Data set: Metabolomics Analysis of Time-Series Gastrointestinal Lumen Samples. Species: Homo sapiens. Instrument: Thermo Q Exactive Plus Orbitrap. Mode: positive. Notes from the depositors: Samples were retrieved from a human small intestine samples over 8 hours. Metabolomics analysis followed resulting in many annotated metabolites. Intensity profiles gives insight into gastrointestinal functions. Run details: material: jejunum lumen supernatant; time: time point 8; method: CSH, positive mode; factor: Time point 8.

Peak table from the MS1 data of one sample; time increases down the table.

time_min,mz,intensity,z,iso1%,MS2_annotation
9.30,149.0239,1.9e6,-,-,
9.35,149.0239,1.9e6,-,-,C8H5O3+
9.48,729.6397,2.1e6,1,58,
9.48,766.6530,1.9e6,1,63,
9.51,149.0239,2.2e6,-,-,C8H5O3+
9.52,885.6772,1.7e6,1,58,
9.52,880.7219,1.6e6,1,60,
9.65,149.0239,1.9e6,-,-,C8H5O3+
9.73,149.0239,2.0e6,-,-,C8H5O3+
9.77,149.0239,2.0e6,-,-,C8H5O3+
9.77,413.2678,8.2e6,1,27,
9.89,901.7295,5.7e6,1,61,
9.89,896.7741,4.0e6,1,61,TG 54:6; C57H98O6 [M+NH4]+
10.02,226.9523,2.3e6,-,-,
10.18,846.7584,1.5e6,1,55,TG 50:3; C53H96O6 [M+NH4]+
10.22,877.7294,7.2e6,1,57,
10.22,942.8527,2.3e6,1,65,
10.25,141.0009,5.9e6,-,-,
10.26,872.7740,1.4e7,1,61,
10.26,956.8677,2.2e6,1,68,
10.27,898.7897,4.2e7,1,64,TG 54:5; C57H100O6 [M+NH4]+
10.27,926.8209,8.6e6,1,61,
10.27,968.8685,5.8e6,1,67,
10.27,905.7515,2.5e6,1,28,
10.29,903.7450,1.2e7,1,64,C57H100O6 [M+Na]+
10.29,982.8842,4.7e6,1,73,
10.29,214.0858,2.9e6,-,-,
10.29,970.8755,1.5e6,1,21,
10.32,149.0239,2.7e6,-,-,C8H5O3+
10.32,919.7190,1.5e6,1,61,
10.41,413.2678,6.9e6,-,-,
10.41,149.0239,2.1e6,-,-,C8H5O3+
10.48,414.2712,1.8e6,-,-,
10.52,149.0239,2.3e6,-,-,C8H5O3+
10.54,853.7295,3.7e6,1,66,C53H98O6 [M+Na]+
10.56,879.7451,8.2e6,1,60,
10.56,918.8517,1.9e6,1,60,
10.56,932.8674,1.8e6,1,67,
10.58,848.7740,1.5e7,1,61,TG 50:2; C53H98O6 [M+NH4]+
10.61,874.7899,1.3e8,1,63,
10.61,944.8682,1.0e7,1,66,
10.61,958.8833,8.1e6,1,56,
10.61,149.0239,2.7e6,-,-,C8H5O3+
10.64,900.8056,3.7e8,1,63,
10.64,970.8841,2.7e7,1,65,
10.64,928.8365,2.3e7,1,68,
10.64,984.8997,1.9e7,1,69,
10.64,905.7603,1.7e7,1,58,
10.64,956.8680,4.3e6,1,70,
10.64,225.1970,4.0e6,2,23,
10.64,927.8177,3.2e6,-,-,
10.64,225.2041,2.5e6,2,20,
10.64,225.4477,2.4e6,-,-,
10.64,601.5207,1.5e6,-,-,
10.64,225.4549,1.5e6,-,-,
10.67,158.0276,1.8e7,-,-,
10.68,130.1596,1.2e7,1,9,C8H20N+
10.69,141.0009,6.1e6,1,8,
10.78,888.8054,7.4e6,1,62,TG 53:3; C56H102O6 [M+NH4]+
10.78,893.7607,6.4e6,1,59,C56H102O6 [M+Na]+
10.78,436.3436,4.3e6,1,31,
10.78,862.7898,2.8e6,1,67,
10.78,149.0239,2.5e6,-,-,C8H5O3+
10.78,493.4099,2.3e6,-,-,
10.78,867.7450,2.0e6,1,60,
10.78,916.8366,1.9e6,1,55,
10.78,958.8842,1.8e6,1,65,
10.78,972.8998,1.6e6,1,65,
10.86,226.9523,2.3e6,-,-,
10.86,413.2677,6.9e6,1,26,
10.92,882.7643,4.1e6,1,35,
10.92,855.7452,2.3e6,1,59,
10.93,921.8716,2.2e6,1,35,
10.96,902.8209,8.2e8,1,62,TG 54:3; C57H104O6 [M+NH4]+
10.96,876.8053,4.3e8,1,61,TG 52:2; C55H102O6 [M+NH4]+
10.96,850.7894,5.4e7,1,56,
10.96,972.8995,4.9e7,1,65,
10.96,986.9151,2.9e7,1,67,
10.96,946.8835,2.8e7,1,68,
10.96,930.8516,2.6e7,1,70,
10.96,960.8985,1.8e7,1,60,
10.96,907.7755,1.5e7,1,67,C57H104O6 [M+Na]+
10.96,225.7008,8.5e6,2,20,
10.96,881.7602,8.1e6,-,-,C55H102O6 [M+Na]+
10.96,603.5363,7.5e6,1,34,C39H71O4+
10.96,958.8832,6.8e6,1,63,
10.96,225.7080,5.4e6,2,20,
10.96,225.9516,5.1e6,-,-,
10.96,920.8666,4.6e6,-,-,
10.96,219.1971,4.3e6,2,19,
10.96,577.5204,3.6e6,1,35,
10.96,225.9587,3.3e6,-,-,
10.96,219.2040,2.8e6,2,16,
10.96,219.4479,2.7e6,-,-,
10.96,943.8481,2.2e6,1,74,
10.96,989.9265,2.0e6,-,-,
10.96,917.8348,1.9e6,1,63,
10.96,219.4547,1.7e6,-,-,
10.98,903.3367,2.0e6,1,50,
11.00,988.9223,7.1e6,-,-,
11.00,141.0009,5.9e6,-,-,
11.00,929.8350,4.7e6,-,-,
11.00,902.7368,2.9e6,-,-,
11.00,975.9092,2.8e6,-,-,
11.01,928.8362,3.5e6,-,-,TG 56:4; C59H106O6 [M+NH4]+
11.04,909.7822,3.1e6,1,20,
11.05,141.0009,5.9e6,-,-,
11.12,874.7920,1.9e6,1,54,
11.13,869.8366,2.2e6,1,62,
11.16,890.8209,2.6e6,-,-,TG 53:2; C56H104O6 [M+NH4]+
11.18,158.0276,1.9e7,-,-,
11.19,141.0010,5.7e6,-,-,
11.19,895.7766,2.6e6,1,60,C56H104O6 [M+Na]+
11.19,149.0239,2.5e6,-,-,C8H5O3+
11.19,891.8243,1.8e6,1,34,
11.24,413.2678,6.7e6,1,27,
11.30,149.0239,2.8e6,-,-,C8H5O3+
11.35,904.8369,1.0e8,1,65,TG 54:2; C57H106O6 [M+NH4]+
11.35,878.8211,2.4e7,1,58,TG 52:1; C55H104O6 [M+NH4]+
11.35,930.8524,1.5e7,1,71,
11.35,932.8659,1.1e7,1,59,
11.35,909.7921,1.1e7,1,58,
11.35,974.9157,9.3e6,1,69,
11.35,988.9314,7.7e6,1,66,
11.35,141.0010,6.1e6,1,8,
11.35,948.8996,2.3e6,1,60,
11.35,962.9142,2.2e6,1,57,
11.35,960.8989,2.1e6,1,53,C61H118NO6+
11.35,883.7765,2.1e6,-,-,C55H104O6 [M+Na]+
11.35,935.8079,1.8e6,-,-,
11.37,214.0858,2.7e6,-,-,
11.38,141.0009,6.1e6,-,-,
11.61,226.9523,2.5e6,-,-,
11.62,413.2677,7.9e6,1,25,
11.70,937.8234,4.0e6,1,67,
11.70,911.8079,1.8e6,1,62,
11.71,1002.9470,1.8e6,1,70,
11.72,932.8681,8.4e6,1,66,TG 56:2; C59H110O6 [M+NH4]+
11.72,906.8524,3.4e6,1,68,TG 54:1; C57H108O6 [M+NH4]+
11.77,436.3437,4.3e6,1,28,
11.80,158.0276,1.9e7,-,-,
11.83,1431.3646,3.1e7,1,104,
11.83,1076.0195,4.8e6,1,79,
11.83,1436.3165,2.8e6,1,117,
11.84,369.3528,4.8e8,1,30,C27H45+
11.84,724.6993,2.0e8,1,55,CE 22:1; C49H86O2 [M+NH4]+
11.84,391.2857,3.4e7,1,26,
11.84,729.6543,1.4e7,1,57,
11.84,149.0239,6.6e6,1,9,C8H5O3+
11.84,752.7311,5.7e6,1,62,
11.84,243.2116,3.1e6,-,-,C18H27+
11.84,161.1330,2.9e6,1,10,C12H17+
11.84,147.1173,2.3e6,1,7,
11.84,181.1713,2.1e6,-,-,
11.84,794.7778,2.0e6,1,64,
11.84,257.2273,1.9e6,1,21,
11.84,175.1487,1.9e6,1,20,
11.88,141.0009,6.0e6,1,7,
11.94,934.8840,1.5e6,1,65,
11.95,960.8998,4.0e6,1,69,TG 58:2; C61H114O6 [M+NH4]+
11.95,965.8551,1.5e6,1,68,
12.00,413.2677,5.8e6,1,25,
12.00,436.3437,4.3e6,1,30,
12.01,974.9156,1.5e6,1,68,TG 59:2; C62H116O6 [M+NH4]+
12.02,214.0858,3.3e6,-,-,
12.06,988.9316,5.3e6,1,69,TG 60:2; C63H118O6 [M+NH4]+
12.06,962.9156,1.8e6,1,69,TG 58:1; C61H116O6 [M+NH4]+
12.06,993.8868,1.6e6,1,72,C63H118O6 [M+Na]+
12.15,149.0239,4.7e6,-,-,C8H5O3+
12.25,158.0277,1.9e7,-,-,
12.25,131.1629,1.8e6,-,-,
12.26,149.0239,5.5e6,-,-,C8H5O3+
12.31,149.0239,5.1e6,-,-,C8H5O3+
12.35,282.2803,1.9e6,1,22,FA 18:1 amide; C18H35NO [M+H]+
12.39,369.3530,2.5e7,1,29,C27H45+
12.39,1045.0099,1.0e7,1,75,
12.39,1115.0887,3.4e6,1,84,
12.39,1049.9652,3.0e6,1,81,
12.39,1129.1041,2.6e6,1,83,
12.39,1027.9830,2.1e6,1,68,
12.39,659.6366,1.5e6,1,52,
12.40,214.0810,1.5e6,-,-,
12.46,149.0240,4.6e6,-,-,C8H5O3+
12.56,478.3910,2.3e7,1,31,C29H52NO4+
12.56,492.4066,1.6e7,1,31,
12.56,149.0239,5.1e6,-,-,C8H5O3+
12.56,464.3753,2.2e6,1,30,
12.59,159.0116,2.5e6,1,7,
12.62,228.1059,1.8e6,-,-,C11H18NO2S+
12.68,130.1596,2.5e7,1,9,C8H20N+
12.69,226.9524,6.0e6,1,3,
12.69,430.9153,3.4e6,1,6,
12.69,362.9277,2.6e6,1,9,
12.69,498.9031,2.5e6,1,10,
12.69,566.8910,2.4e6,1,9,
12.69,702.8663,2.4e6,1,12,
12.69,634.8788,2.2e6,1,10,
12.69,838.8422,2.0e6,1,11,
12.69,770.8543,1.9e6,1,16,
12.70,236.0727,1.9e6,1,10,
12.71,186.0589,1.3e7,1,6,
12.87,130.1598,2.3e6,-,-,C8H20N+
